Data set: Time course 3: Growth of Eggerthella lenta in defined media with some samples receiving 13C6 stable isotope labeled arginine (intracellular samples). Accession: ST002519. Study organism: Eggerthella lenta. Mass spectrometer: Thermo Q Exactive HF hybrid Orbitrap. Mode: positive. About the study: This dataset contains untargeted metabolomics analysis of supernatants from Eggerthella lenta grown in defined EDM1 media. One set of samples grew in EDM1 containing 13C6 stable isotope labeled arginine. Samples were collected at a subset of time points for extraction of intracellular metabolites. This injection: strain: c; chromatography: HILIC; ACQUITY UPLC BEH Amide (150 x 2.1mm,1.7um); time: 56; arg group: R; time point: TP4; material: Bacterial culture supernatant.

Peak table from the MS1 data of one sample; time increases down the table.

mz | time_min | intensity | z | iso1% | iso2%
99.9692 | 2.91 | 5.5e4 | - | - | -
178.0354 | 2.91 | 5.0e4 | - | - | -
215.0349 | 2.91 | 4.4e4 | - | - | -
195.9936 | 2.91 | 4.2e4 | - | - | -
112.0870 | 2.91 | 3.7e4 | - | - | -
165.1138 | 2.91 | 3.6e4 | - | - | -
132.0991 | 2.91 | 3.1e4 | - | - | -
214.0637 | 2.92 | 1.1e5 | - | - | -
77.9989 | 2.92 | 5.3e4 | - | - | -
460.2697 | 2.92 | 4.6e4 | - | - | -
181.1700 | 2.92 | 4.5e4 | - | - | -
213.9735 | 2.92 | 4.4e4 | - | - | -
246.2427 | 2.94 | 4.8e4 | - | - | -
343.2120 | 2.94 | 4.5e4 | - | - | -
228.0081 | 2.94 | 4.2e4 | - | - | -
214.0703 | 2.95 | 2.8e5 | - | - | -
197.1684 | 2.96 | 9.3e4 | - | - | -
180.1383 | 2.96 | 6.9e4 | - | - | -
140.9667 | 2.96 | 6.5e4 | - | - | -
99.0137 | 2.96 | 6.1e4 | - | - | -
206.0668 | 2.96 | 4.5e4 | - | - | -
245.1143 | 2.96 | 4.4e4 | - | - | -
227.2196 | 2.96 | 4.0e4 | - | - | -
73.0761 | 2.97 | 3.0e5 | - | - | -
98.9614 | 2.97 | 2.9e5 | - | - | -
182.9762 | 2.97 | 1.7e5 | - | - | -
167.0896 | 2.97 | 5.5e4 | - | - | -
159.0266 | 2.97 | 4.8e4 | - | - | -
100.0393 | 2.97 | 4.4e4 | - | - | -
110.0602 | 2.97 | 3.7e4 | - | - | -
117.1387 | 2.97 | 3.4e4 | - | - | -
182.1537 | 2.97 | 3.2e4 | - | - | -
214.1496 | 2.98 | 2.3e5 | - | - | -
96.9610 | 2.98 | 1.3e5 | - | - | -
198.1340 | 2.98 | 3.4e4 | - | - | -
234.1151 | 3.00 | 5.5e4 | - | - | -
221.9938 | 3.00 | 4.6e4 | - | - | -
437.7967 | 3.00 | 4.3e4 | - | - | -
148.0982 | 3.00 | 4.2e4 | - | - | -
357.8237 | 3.00 | 4.0e4 | - | - | -
337.1210 | 3.00 | 4.0e4 | - | - | -
214.0674 | 3.01 | 3.0e5 | - | - | -
142.0039 | 3.01 | 1.5e5 | - | - | -
214.9773 | 3.01 | 7.6e4 | - | - | -
196.1503 | 3.01 | 7.4e4 | - | - | -
196.1871 | 3.01 | 6.9e4 | - | - | -
331.9164 | 3.01 | 3.8e4 | - | - | -
80.0495 | 3.01 | 3.4e4 | - | - | -
371.3158 | 3.01 | 3.2e4 | - | - | -
214.1087 | 3.02 | 3.4e5 | - | - | -
214.1157 | 3.02 | 1.2e5 | - | - | -
196.1556 | 3.02 | 9.0e4 | - | - | -
183.0011 | 3.02 | 5.7e4 | - | - | -
230.2476 | 3.02 | 5.7e4 | - | - | -
164.1072 | 3.02 | 5.6e4 | - | - | -
113.9659 | 3.02 | 4.4e4 | - | - | -
183.9621 | 3.02 | 4.2e4 | - | - | -
126.1108 | 3.02 | 4.1e4 | - | - | -
536.1650 | 3.02 | 3.2e4 | - | - | -
109.5153 | 3.02 | 3.1e4 | - | - | -
165.1389 | 3.02 | 3.1e4 | - | - | -
214.0571 | 3.03 | 7.9e4 | - | - | -
141.9891 | 3.03 | 6.1e4 | - | - | -
241.2280 | 3.03 | 3.4e4 | - | - | -
494.8121 | 3.03 | 3.1e4 | - | - | -
271.2744 | 3.04 | 2.5e5 | 1 | 18 | -
194.1180 | 3.04 | 4.9e4 | - | - | -
156.1384 | 3.04 | 4.0e4 | - | - | -
182.9949 | 3.05 | 1.5e5 | - | - | -
214.1189 | 3.05 | 1.2e5 | - | - | -
211.1996 | 3.05 | 6.6e4 | - | - | -
318.2638 | 3.05 | 5.7e4 | - | - | -
110.5218 | 3.05 | 5.6e4 | - | - | -
187.0168 | 3.05 | 4.4e4 | - | - | -
203.1257 | 3.05 | 3.8e4 | - | - | -
141.9733 | 3.05 | 3.6e4 | - | - | -
196.1531 | 3.06 | 8.1e4 | - | - | -
127.9677 | 3.06 | 4.9e4 | - | - | -
179.0642 | 3.06 | 4.1e4 | - | - | -
197.1680 | 3.07 | 9.3e4 | - | - | -
141.9273 | 3.07 | 7.0e4 | - | - | -
182.9394 | 3.07 | 6.4e4 | - | - | -
144.9754 | 3.07 | 6.3e4 | - | - | -
60.0640 | 3.07 | 4.1e4 | - | - | -
90.5070 | 3.07 | 3.4e4 | - | - | -
432.2379 | 3.07 | 3.1e4 | - | - | -
214.1121 | 3.08 | 1.9e5 | - | - | -
214.0600 | 3.08 | 1.0e5 | - | - | -
300.1998 | 3.08 | 7.6e4 | - | - | -
140.9668 | 3.08 | 5.7e4 | - | - | -
99.9692 | 3.08 | 5.0e4 | - | - | -
312.1657 | 3.08 | 3.7e4 | - | - | -
170.1541 | 3.08 | 3.6e4 | - | - | -
213.9750 | 3.08 | 3.5e4 | - | - | -
214.0512 | 3.09 | 6.1e4 | - | - | -
97.9651 | 3.09 | 4.4e4 | - | - | -
115.0948 | 3.09 | 4.1e4 | - | - | -
214.1501 | 3.10 | 2.0e5 | - | - | -
214.1224 | 3.10 | 1.1e5 | - | - | -
193.1425 | 3.10 | 3.2e4 | - | - | -
268.1395 | 3.11 | 3.5e4 | - | - | -
214.0539 | 3.12 | 5.6e4 | - | - | -
336.3111 | 3.12 | 3.7e4 | - | - | -
119.0816 | 3.13 | 9.0e4 | - | - | -
99.0137 | 3.13 | 6.7e4 | - | - | -
74.0853 | 3.13 | 5.6e4 | - | - | -
182.9417 | 3.13 | 5.2e4 | - | - | -
144.9626 | 3.14 | 4.3e4 | - | - | -
210.1849 | 3.14 | 3.8e4 | - | - | -
312.1656 | 3.15 | 3.3e4 | - | - | -
171.1129 | 3.15 | 3.3e4 | - | - | -
100.9320 | 3.16 | 2.2e5 | - | - | -
214.0357 | 3.16 | 1.8e5 | - | - | -
196.2196 | 3.16 | 7.5e4 | - | - | -
212.1648 | 3.16 | 5.0e4 | - | - | -
366.7983 | 3.16 | 4.2e4 | - | - | -
214.1459 | 3.17 | 2.7e5 | 1 | 14 | -
214.9770 | 3.17 | 1.0e5 | - | - | -
215.1052 | 3.17 | 1.0e5 | - | - | -
213.2078 | 3.17 | 9.8e4 | - | - | -
144.9889 | 3.17 | 8.1e4 | - | - | -
240.2329 | 3.17 | 6.9e4 | - | - | -
407.8233 | 3.17 | 5.2e4 | - | - | -
246.2427 | 3.17 | 4.5e4 | - | - | -
109.0761 | 3.17 | 4.4e4 | - | - | -
363.7898 | 3.17 | 3.3e4 | - | - | -
218.0911 | 3.18 | 4.0e4 | - | - | -
248.8632 | 3.18 | 4.0e4 | - | - | -
157.1701 | 3.18 | 3.9e4 | - | - | -
337.1214 | 3.18 | 3.3e4 | - | - | -
273.2533 | 3.18 | 3.2e4 | - | - | -
214.0292 | 3.19 | 1.7e5 | - | - | -
258.8860 | 3.19 | 4.4e4 | - | - | -
176.9598 | 3.19 | 4.2e4 | - | - | -
258.2427 | 3.19 | 7.5e4 | - | - | -
209.9458 | 3.19 | 6.9e4 | - | - | -
159.0267 | 3.19 | 4.7e4 | - | - | -
214.1502 | 3.21 | 2.0e5 | 1 | 18 | -
115.9642 | 3.21 | 9.2e4 | - | - | -
196.1218 | 3.21 | 4.7e4 | - | - | -
214.2039 | 3.21 | 4.5e4 | - | - | -
99.0136 | 3.21 | 4.2e4 | - | - | -
404.3007 | 3.22 | 5.3e4 | - | - | -
187.1439 | 3.23 | 1.1e5 | - | - | -
154.1228 | 3.23 | 3.3e4 | - | - | -
141.9289 | 3.24 | 4.7e4 | - | - | -
196.2229 | 3.24 | 4.2e4 | - | - | -
141.9524 | 3.25 | 1.9e5 | - | - | -
214.0595 | 3.25 | 1.0e5 | - | - | -
214.1341 | 3.25 | 5.4e4 | - | - | -
99.0135 | 3.25 | 5.3e4 | - | - | -
141.9705 | 3.25 | 4.7e4 | - | - | -
343.2121 | 3.25 | 3.9e4 | - | - | -
144.9757 | 3.26 | 7.3e4 | - | - | -
97.9652 | 3.26 | 4.1e4 | - | - | -
182.9948 | 3.27 | 1.6e5 | - | - | -
98.0713 | 3.27 | 1.1e5 | - | - | -
215.1050 | 3.27 | 1.0e5 | - | - | -
198.1957 | 3.27 | 8.9e4 | - | - | -
139.0948 | 3.27 | 8.5e4 | - | - | -
434.8217 | 3.27 | 6.3e4 | - | - | -
182.9693 | 3.27 | 5.8e4 | - | - | -
99.9692 | 3.27 | 5.0e4 | - | - | -
144.9626 | 3.27 | 4.4e4 | - | - | -
214.0706 | 3.28 | 3.0e5 | - | - | -
214.0356 | 3.28 | 1.5e5 | - | - | -
260.2589 | 3.28 | 7.2e4 | - | - | -
182.9984 | 3.28 | 6.8e4 | - | - | -
153.1388 | 3.28 | 6.0e4 | - | - | -
99.0136 | 3.28 | 5.7e4 | - | - | -
404.8163 | 3.28 | 5.5e4 | - | - | -
355.8767 | 3.28 | 5.0e4 | - | - | -
167.0896 | 3.28 | 3.6e4 | - | - | -
238.2274 | 3.28 | 3.5e4 | - | - | -
101.0711 | 3.28 | 3.4e4 | - | - | -
187.0168 | 3.28 | 3.2e4 | - | - | -
208.1540 | 3.29 | 1.7e5 | - | - | -
196.1835 | 3.29 | 9.1e4 | - | - | -
143.0897 | 3.29 | 6.3e4 | - | - | -
141.9892 | 3.29 | 6.2e4 | - | - | -
73.0842 | 3.29 | 5.4e4 | - | - | -
193.1055 | 3.29 | 4.4e4 | - | - | -
160.1333 | 3.29 | 4.2e4 | - | - | -
198.1597 | 3.29 | 4.1e4 | - | - | -
214.2108 | 3.29 | 4.0e4 | - | - | -
197.9800 | 3.29 | 3.6e4 | - | - | -
196.1442 | 3.29 | 3.4e4 | - | - | -
309.8952 | 3.29 | 3.4e4 | - | - | -
145.9893 | 3.29 | 3.1e4 | - | - | -
214.0669 | 3.31 | 1.9e5 | - | - | -
178.1341 | 3.31 | 5.0e4 | - | - | -
99.9692 | 3.31 | 4.3e4 | - | - | -
214.1089 | 3.32 | 2.8e5 | - | - | -
196.1559 | 3.32 | 1.0e5 | - | - | -
182.9728 | 3.32 | 7.6e4 | - | - | -
99.0917 | 3.32 | 3.7e4 | - | - | -
241.2282 | 3.32 | 3.3e4 | - | - | -
377.9571 | 3.34 | 2.9e5 | - | - | -
170.0965 | 3.34 | 9.6e4 | - | - | -
241.0021 | 3.34 | 6.4e4 | - | - | -
